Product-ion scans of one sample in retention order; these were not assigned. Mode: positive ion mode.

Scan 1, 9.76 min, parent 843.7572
strong (>30%): 545.4565 546.4610 547.4700 548.4766 572.4749 574.4931 598.4890 600.5041 602.5234 826.7011

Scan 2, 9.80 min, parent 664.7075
strong (>30%): 496.2692 552.3318 606.6505 608.3921 664.7087
medium (5-30%): 284.2971 440.2021 495.2636 646.6110 647.6543

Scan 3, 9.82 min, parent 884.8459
strong (>30%): 494.5620
medium (5-30%): 849.8064 867.7042 884.8508
weak (<5%): 575.4960 606.6668 824.6874 873.6857

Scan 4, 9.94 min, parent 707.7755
strong (>30%): 620.6691 707.7704
medium (5-30%): 88.1125

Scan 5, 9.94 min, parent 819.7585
strong (>30%): 520.4407 522.4595 524.4731 545.4509 546.4587 547.4730 548.4727 573.4850 574.4880 576.5054

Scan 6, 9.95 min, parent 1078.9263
strong (>30%): 508.5778 1078.9347
medium (5-30%): 509.5868 1060.9014 1060.9462
weak (<5%): 184.0734 633.6344 650.6422 652.6349 652.6620

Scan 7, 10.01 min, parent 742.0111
strong (>30%): 742.0087
medium (5-30%): 577.8511 659.9213
weak (<5%): 508.5716 509.5872 658.8968 659.9634 706.6821 739.6383

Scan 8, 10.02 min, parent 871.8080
strong (>30%): 573.4872 574.4902 575.5029 576.5054 597.4866 598.4902 599.5029 600.5056 854.7303
medium (5-30%): 572.4745

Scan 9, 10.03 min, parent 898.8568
strong (>30%): 508.5810 599.4982 600.5053 601.5090 881.7498
medium (5-30%): 597.4868 598.4905 602.5212 603.5248 863.7377

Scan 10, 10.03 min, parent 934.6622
strong (>30%): 876.7123 934.6730
medium (5-30%): 899.7626 917.7521 925.7352 931.7747
weak (<5%): 587.5089 637.5089 849.6898 849.7125

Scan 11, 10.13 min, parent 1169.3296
strong (>30%): 1169.3412
medium (5-30%): 522.5875 535.5900
weak (<5%): 508.5856 509.6110 534.5966 534.6101 601.5355 825.7085 1109.7504

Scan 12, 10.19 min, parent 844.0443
strong (>30%): 577.5233

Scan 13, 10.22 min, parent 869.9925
strong (>30%): 571.4749 573.4792 591.6743 599.5211 621.1430 852.7269
medium (5-30%): 184.0741
weak (<5%): 88.1162

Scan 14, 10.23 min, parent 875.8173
strong (>30%): 575.4933 576.5016 577.5089 578.5115 600.5048 601.5093 602.5130 858.7534
medium (5-30%): 574.4832 603.5214

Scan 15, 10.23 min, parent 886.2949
strong (>30%): 581.8334 886.2932
medium (5-30%): 589.5258 613.8915
weak (<5%): 564.4948 578.5243 582.8263 588.5056 612.8986 614.8852

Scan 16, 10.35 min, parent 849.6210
strong (>30%): 549.4874 550.4904 551.5029 552.5055 575.5020 576.5056 577.5179 578.5208
medium (5-30%): 604.5385 832.7481

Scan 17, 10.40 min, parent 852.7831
strong (>30%): 852.7831
medium (5-30%): 536.6162 553.5051 554.5131 576.5131 577.5098 578.5135 579.5170
weak (<5%): 551.5055 552.4888

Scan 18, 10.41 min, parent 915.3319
strong (>30%): 610.8729 611.8795 612.8854 915.3332
medium (5-30%): 609.8672 613.8910
weak (<5%): 614.8947

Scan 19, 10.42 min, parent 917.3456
strong (>30%): 612.8854 613.8914 917.3457
medium (5-30%): 611.8803 614.8969
weak (<5%): 914.4164

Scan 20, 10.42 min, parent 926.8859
strong (>30%): 536.6127 601.5188 627.5348 629.5505 909.7893
medium (5-30%): 599.5015 603.5335
weak (<5%): 604.5426 605.5401 891.7856

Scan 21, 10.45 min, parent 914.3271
strong (>30%): 609.8670 610.8731 914.3264
medium (5-30%): 611.8788 612.8852 613.8921
weak (<5%): 608.8571

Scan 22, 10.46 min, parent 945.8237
strong (>30%): 88.1122
medium (5-30%): 89.1142 325.2096 641.5225 643.5262 663.4319
weak (<5%): 89.0704

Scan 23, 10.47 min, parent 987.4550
strong (>30%): 88.1124 905.7563
weak (<5%): 929.7424

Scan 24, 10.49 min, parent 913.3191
strong (>30%): 913.3213
medium (5-30%): 608.8580 609.8647 610.8716 611.8760 612.8834
weak (<5%): 591.5372 592.5439 607.8519 613.8890

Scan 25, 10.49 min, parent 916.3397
strong (>30%): 611.8796 612.8864 916.3403
medium (5-30%): 613.8913
weak (<5%): 610.8738 614.8954

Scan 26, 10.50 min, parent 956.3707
strong (>30%): 956.3613
weak (<5%): 59.0634 606.5600 627.5296 673.4926 674.5270 855.7194 938.8118

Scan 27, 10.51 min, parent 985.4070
strong (>30%): 985.4083
medium (5-30%): 88.1125
weak (<5%): 102.1292 184.0742 884.7577

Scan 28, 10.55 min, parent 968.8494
strong (>30%): 577.5219 578.6290 883.7433 883.7745 908.7574 908.7973
medium (5-30%): 59.0639 578.6074 690.7372 924.7614

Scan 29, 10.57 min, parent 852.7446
strong (>30%): 552.5065 553.5101 578.5225 579.5257
medium (5-30%): 551.5015 577.5193
weak (<5%): 550.4899

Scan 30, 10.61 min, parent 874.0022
strong (>30%): 184.0720 574.4958 575.5033 576.5070 599.5054 600.5035 601.5178 602.5252 688.6560
medium (5-30%): 689.6593

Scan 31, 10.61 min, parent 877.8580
strong (>30%): 576.5063 577.5176 578.5208 603.5336 604.5372
medium (5-30%): 575.5030 579.5333 580.5367 606.5522 860.7795

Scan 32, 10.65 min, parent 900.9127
strong (>30%): 601.5190 603.5345
medium (5-30%): 599.5044 883.7741
weak (<5%): 510.5612 579.5345 627.5328

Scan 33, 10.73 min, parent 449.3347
strong (>30%): 59.0632

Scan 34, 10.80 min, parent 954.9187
strong (>30%): 564.6440
medium (5-30%): 605.5488 633.5818 653.5532 655.5648 937.8176
weak (<5%): 627.5305

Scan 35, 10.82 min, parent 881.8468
strong (>30%): 578.5265 579.5261 580.5294 581.5412 582.5444 606.5507 607.5562 608.5593
medium (5-30%): 577.5185 605.5475

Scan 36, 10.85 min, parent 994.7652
strong (>30%): 909.7905 994.7676
medium (5-30%): 936.8120
weak (<5%): 873.7919 934.7706

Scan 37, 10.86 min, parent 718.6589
strong (>30%): 340.3577 369.3496
medium (5-30%): 577.5236 603.5215 603.5665 701.4990 716.4736
weak (<5%): 161.1377 184.0702 603.5344

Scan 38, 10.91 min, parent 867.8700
strong (>30%): 579.5340 580.5376

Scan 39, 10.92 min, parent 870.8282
strong (>30%): 582.5437 870.8282
medium (5-30%): 580.5394 581.5398 583.5466 591.6652 592.6675
weak (<5%): 579.5392 590.6584

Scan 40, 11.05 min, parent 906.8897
strong (>30%): 605.5502 607.5656
medium (5-30%): 577.5182 633.5799
weak (<5%): 579.5327

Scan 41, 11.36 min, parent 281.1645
strong (>30%): 149.0215 150.0262 151.0277
medium (5-30%): 206.0886 207.0906 281.1647
weak (<5%): 122.0309 123.0340 205.0828

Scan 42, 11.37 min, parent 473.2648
strong (>30%): 59.0635 413.2682
medium (5-30%): 88.1126 357.1586 414.2816
weak (<5%): 118.9715

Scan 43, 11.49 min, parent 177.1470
strong (>30%): 59.0522 101.0945 149.0227 177.1451
medium (5-30%): 54.9901 98.9752 119.0289 134.0938 136.0746 159.0006

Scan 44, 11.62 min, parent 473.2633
strong (>30%): 59.0621 413.2677
medium (5-30%): 88.1141 102.1295 226.9935 301.1443 305.1399 412.8119 413.0041 414.2715

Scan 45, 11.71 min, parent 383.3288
strong (>30%): 301.1409 383.3298

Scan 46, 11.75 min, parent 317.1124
strong (>30%): 317.1154
weak (<5%): 59.0657 102.1292 107.9673 128.9514 210.9940 256.9631 298.8907 299.2238 300.2184

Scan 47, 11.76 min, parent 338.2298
strong (>30%): 59.0616 338.2275
medium (5-30%): 60.0645 60.0827 149.0231 321.3092
weak (<5%): 88.1138 233.9710 256.2532 321.2781

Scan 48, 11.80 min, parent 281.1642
strong (>30%): 149.0223 150.0259 151.0276
medium (5-30%): 206.0886 207.0897 281.1654
weak (<5%): 121.0277 122.0316 205.0850

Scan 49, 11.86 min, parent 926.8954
strong (>30%): 648.7353

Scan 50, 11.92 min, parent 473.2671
strong (>30%): 473.2609
medium (5-30%): 59.0642 301.1403 357.1438 361.1973 413.2501 413.2718 414.2723
weak (<5%): 88.1121 227.0087

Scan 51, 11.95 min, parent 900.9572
strong (>30%): 601.5165 842.9030 900.9587
medium (5-30%): 603.5286 883.7719

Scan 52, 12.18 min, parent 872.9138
strong (>30%): 826.9093 872.9183
weak (<5%): 687.6276 854.9051

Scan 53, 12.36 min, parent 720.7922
strong (>30%): 720.7963
medium (5-30%): 272.2946 300.3258 579.5357 605.5504
weak (<5%): 184.0722 314.3426 328.3570 340.3990 356.3874

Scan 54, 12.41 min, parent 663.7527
strong (>30%): 663.7535
medium (5-30%): 495.2657 551.3287 607.3886
weak (<5%): 327.0747 383.1426 439.2020

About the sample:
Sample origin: Mus musculus
Study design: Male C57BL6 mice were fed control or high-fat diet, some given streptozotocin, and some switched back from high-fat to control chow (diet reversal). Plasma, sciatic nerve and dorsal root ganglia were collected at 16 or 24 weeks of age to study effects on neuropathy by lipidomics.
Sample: material: dorsal root ganglia; treatment: high-fat diet; strain: C57BL/6; time: 16 weeks of age
Dataset: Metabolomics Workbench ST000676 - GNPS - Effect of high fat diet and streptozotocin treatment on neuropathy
